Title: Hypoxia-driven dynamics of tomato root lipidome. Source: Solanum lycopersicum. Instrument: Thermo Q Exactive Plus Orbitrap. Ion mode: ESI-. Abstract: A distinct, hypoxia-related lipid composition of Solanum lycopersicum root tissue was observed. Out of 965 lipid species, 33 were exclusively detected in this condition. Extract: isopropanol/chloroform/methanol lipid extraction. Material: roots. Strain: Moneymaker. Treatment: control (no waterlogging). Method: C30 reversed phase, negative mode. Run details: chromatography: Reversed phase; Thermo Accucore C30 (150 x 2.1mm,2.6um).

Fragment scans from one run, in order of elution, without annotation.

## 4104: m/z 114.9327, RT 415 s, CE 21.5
114.9327: 100 / 99.9244: 88 / 97.9299: 12 / 68.9942: 7

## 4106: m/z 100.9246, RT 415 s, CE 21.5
100.9321: 100 / 99.9244: 29 / 100.9246: 27 / 100.9649: 1 / 100.9030: 1

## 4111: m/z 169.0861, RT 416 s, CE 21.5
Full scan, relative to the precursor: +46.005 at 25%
125.0961: 100 / 169.0859: 49 / 125.0599: 14 / 114.9208: 6 / 73.0728: 6

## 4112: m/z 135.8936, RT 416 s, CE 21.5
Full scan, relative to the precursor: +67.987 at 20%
135.8935: 100 / 99.9244: 13 / 93.0329: 5

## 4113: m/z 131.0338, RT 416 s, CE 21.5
113.9249: 100 / 99.9242: 29 / 87.0437: 18 / 131.0336: 7 / 98.9376: 6

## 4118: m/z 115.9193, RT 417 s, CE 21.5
115.9194: 100 / 99.9243: 11 / 70.2349: 3

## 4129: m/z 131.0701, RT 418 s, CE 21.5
113.9249: 100 / 99.9243: 32 / 87.0436: 13 / 131.0701: 11 / 71.0615: 9 / 85.0644: 7 / 71.0648: 7 / 98.9377: 6 /
71.0554: 5 / 71.0683: 4

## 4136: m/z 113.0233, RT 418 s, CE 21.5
68.9942: 100

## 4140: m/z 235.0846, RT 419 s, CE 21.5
71.0427: 100 / 145.0162: 86 / 146.9587: 70 / 199.8511: 58 / 90.9319: 54 / 103.9188: 40 / 128.9839: 38 / 173.8808: 32 /
134.8937: 31 / 190.9273: 28

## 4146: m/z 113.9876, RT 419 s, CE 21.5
68.9943: 100 / 69.9976: 91 / 97.9299: 68 / 113.9876: 14

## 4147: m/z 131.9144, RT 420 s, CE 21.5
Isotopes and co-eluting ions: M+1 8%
115.9194: 100 / 99.9243: 7 / 100.9322: 7

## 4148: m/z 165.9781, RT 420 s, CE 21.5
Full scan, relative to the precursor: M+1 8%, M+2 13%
165.9781: 100 / 119.9494: 1 / 103.9185: 1

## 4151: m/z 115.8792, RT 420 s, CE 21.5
99.9243: 100 / 70.7387: 11

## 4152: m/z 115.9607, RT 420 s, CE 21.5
99.9244: 100 / 70.2530: 16 / 115.9628: 5

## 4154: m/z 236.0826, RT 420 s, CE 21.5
178.0400: 100 / 176.0243: 72 / 103.9187: 35 / 145.9301: 24 / 91.9297: 22 / 174.0087: 21 / 236.0833: 19 / 190.9288: 13 /
146.9375: 11 / 174.8219: 10

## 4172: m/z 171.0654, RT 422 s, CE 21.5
127.0749: 100 / 171.0649: 54 / 100.9325: 13 / 52.9949: 12 / 72.9298: 10

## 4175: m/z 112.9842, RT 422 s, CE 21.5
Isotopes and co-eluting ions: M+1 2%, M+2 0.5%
68.9942: 100 / 112.9842: 9

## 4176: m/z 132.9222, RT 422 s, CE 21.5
115.9193: 100 / 132.9222: 20 / 100.9322: 9 / 116.9196: 4

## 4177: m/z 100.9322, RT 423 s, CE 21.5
100.9321: 100 / 99.9243: 27 / 100.9246: 24 / 100.8989: 1

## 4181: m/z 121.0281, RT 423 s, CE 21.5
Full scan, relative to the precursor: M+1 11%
121.0282: 100 / 70.3885: 14 / 70.3928: 8

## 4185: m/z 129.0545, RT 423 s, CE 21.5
68.9882: 100 / 99.9242: 83 / 68.9840: 83 / 85.0279: 30 / 84.9837: 23 / 101.0229: 14 / 84.9371: 9 / 70.1005: 8 /
52.9772: 8

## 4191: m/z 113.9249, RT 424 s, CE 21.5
113.9249: 100 / 68.9942: 18 / 69.9976: 17 / 69.0030: 14 / 97.9298: 11

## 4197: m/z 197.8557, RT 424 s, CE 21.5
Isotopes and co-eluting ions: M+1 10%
197.8559: 100 / 99.9244: 3 / 97.9296: 2

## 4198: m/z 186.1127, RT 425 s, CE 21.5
186.1127: 100 / 125.0957: 58 / 142.8976: 9 / 158.8920: 8 / 99.9243: 6 / 127.0400: 5 / 139.8882: 5 / 132.0437: 4

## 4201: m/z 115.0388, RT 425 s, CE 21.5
99.9243: 100 / 97.9299: 9 / 68.9942: 6

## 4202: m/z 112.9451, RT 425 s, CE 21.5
68.9942: 100

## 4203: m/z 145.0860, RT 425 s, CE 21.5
115.9193: 100 / 100.9322: 76 / 116.9194: 11 / 99.9243: 8 / 101.9324: 7

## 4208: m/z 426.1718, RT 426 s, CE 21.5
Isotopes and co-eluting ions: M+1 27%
381.1740: 100 / 99.9243: 64 / 144.9223: 35 / 115.9194: 32 / 100.9324: 15

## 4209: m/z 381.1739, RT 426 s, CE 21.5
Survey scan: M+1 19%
381.1739: 100 / 116.9273: 7 / 70.8853: 3 / 337.1839: 2 / 115.9193: 2 / 99.9243: 2 / 162.9145: 1 / 254.8297: 1 /
130.9199: 1 / 63.9969: 1

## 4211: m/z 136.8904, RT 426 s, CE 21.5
136.8905: 100 / 93.0331: 11 / 71.0341: 4 / 71.0301: 2 / 72.8866: 1

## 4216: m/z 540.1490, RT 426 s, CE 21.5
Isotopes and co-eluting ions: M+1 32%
99.9242: 100 / 200.8578: 90 / 199.8507: 68 / 381.1730: 52 / 158.9744: 22 / 423.2070: 15 / 373.7722: 13 / 102.8982: 13 /
258.9023: 13 / 74.9827: 11

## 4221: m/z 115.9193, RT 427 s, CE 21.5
115.9194: 100 / 99.9244: 11

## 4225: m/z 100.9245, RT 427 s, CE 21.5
100.9321: 100 / 99.9243: 30 / 100.9246: 26 / 100.8974: 1

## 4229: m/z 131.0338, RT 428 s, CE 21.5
113.9249: 100 / 99.9244: 29 / 87.0435: 20 / 131.0338: 10 / 98.9376: 5 / 85.0645: 4

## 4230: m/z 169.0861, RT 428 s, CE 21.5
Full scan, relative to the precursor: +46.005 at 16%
125.0958: 100 / 169.0860: 58 / 125.0595: 13 / 97.0647: 10 / 141.0909: 10 / 71.0489: 7 / 146.9956: 6 / 91.0805: 6 /
58.0430: 6

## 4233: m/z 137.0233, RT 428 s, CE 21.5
137.0231: 100 / 93.0331: 79 / 108.0203: 16 / 93.0431: 14 / 99.9241: 13

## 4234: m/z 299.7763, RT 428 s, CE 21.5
299.7763: 100 / 199.8505: 13 / 112.9835: 4

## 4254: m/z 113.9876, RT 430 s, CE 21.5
68.9943: 100 / 69.9976: 91 / 97.9299: 71 / 113.9876: 17 / 59.0093: 4

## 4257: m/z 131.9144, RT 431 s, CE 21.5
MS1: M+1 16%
115.9193: 100 / 99.9243: 9 / 100.9322: 7

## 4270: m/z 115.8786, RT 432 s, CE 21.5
99.9243: 100 / 69.6725: 20 / 115.8799: 5

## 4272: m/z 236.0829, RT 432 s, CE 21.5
178.0396: 100 / 70.0963: 85 / 176.0242: 66 / 103.9187: 41 / 174.0087: 41 / 91.9298: 27 / 236.0834: 15 / 199.8505: 15 /
190.9285: 15 / 200.8489: 10

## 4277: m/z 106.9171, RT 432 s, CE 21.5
69.1988: 100 / 106.9170: 24 / 90.9217: 7 / 97.2647: 6 / 55.2589: 5 / 79.5229: 5 / 67.6050: 5 / 53.2102: 4

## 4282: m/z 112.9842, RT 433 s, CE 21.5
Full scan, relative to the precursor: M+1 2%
68.9942: 100 / 112.9842: 9

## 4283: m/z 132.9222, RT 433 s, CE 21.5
115.9193: 100 / 132.9221: 19 / 100.9322: 8 / 116.9198: 5

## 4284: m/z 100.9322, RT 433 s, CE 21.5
100.9321: 100 / 99.9243: 28 / 100.9246: 26 / 100.8988: 1

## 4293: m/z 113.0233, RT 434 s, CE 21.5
68.9942: 100

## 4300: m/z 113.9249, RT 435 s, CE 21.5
113.9249: 100 / 68.9943: 19 / 69.9976: 14 / 97.9298: 11 / 69.0047: 11 / 69.0005: 5

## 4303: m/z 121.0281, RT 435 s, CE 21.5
121.0282: 100 / 94.0284: 5 / 100.9245: 4 / 52.0307: 3

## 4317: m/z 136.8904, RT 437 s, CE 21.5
136.8905: 100 / 93.0332: 9 / 70.8839: 8 / 53.9417: 1

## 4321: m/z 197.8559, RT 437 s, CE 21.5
197.8558: 100 / 70.5222: 12 / 99.9245: 3 / 97.9299: 3 / 99.3893: 2 / 82.2975: 2 / 111.2065: 2 / 69.2819: 2 /
58.2955: 2

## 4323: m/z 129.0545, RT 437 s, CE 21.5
68.8969: 100 / 68.9011: 76 / 99.9243: 45 / 84.9835: 21 / 85.0279: 17 / 129.0545: 11 / 101.0231: 10 / 108.9941: 7 /
116.9274: 7 / 94.0139: 7

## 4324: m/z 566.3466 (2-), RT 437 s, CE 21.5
479.3145: 100 / 566.3469: 60 / 152.9947: 14

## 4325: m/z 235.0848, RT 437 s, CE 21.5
199.8496: 100 / 145.0156: 67 / 90.9324: 52 / 178.0406: 40 / 102.9323: 39 / 134.8931: 34 / 128.9846: 32 / 103.9184: 28 /
146.9585: 24 / 106.9273: 23

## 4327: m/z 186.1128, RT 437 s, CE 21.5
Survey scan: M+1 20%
186.1126: 100 / 125.0961: 62 / 142.8970: 14 / 158.8918: 12 / 139.8887: 5 / 116.9275: 5 / 57.9413: 4

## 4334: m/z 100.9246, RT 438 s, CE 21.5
100.9246: 100 / 70.0609: 10

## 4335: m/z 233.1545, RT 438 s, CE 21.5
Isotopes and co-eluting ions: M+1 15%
233.1543: 100 / 83.0491: 1 / 221.1068: 1 / 188.9418: 1 / 71.1016: 1

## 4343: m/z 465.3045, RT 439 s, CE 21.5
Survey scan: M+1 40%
465.3039: 100 / 70.9035: 8 / 70.8992: 5 / 53.0038: 2 / 332.1173: 2 / 399.0207: 2 / 85.9874: 2

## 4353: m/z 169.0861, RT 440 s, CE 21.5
125.0959: 100 / 169.0863: 40 / 71.0487: 10 / 146.8412: 7 / 125.0590: 7

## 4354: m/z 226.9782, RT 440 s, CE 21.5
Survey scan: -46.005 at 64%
112.9842: 100 / 182.8683: 8 / 197.8560: 8 / 68.9943: 7 / 158.9750: 7 / 181.0184: 5 / 100.9588: 4

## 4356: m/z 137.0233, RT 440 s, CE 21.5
93.0332: 100 / 137.0232: 82
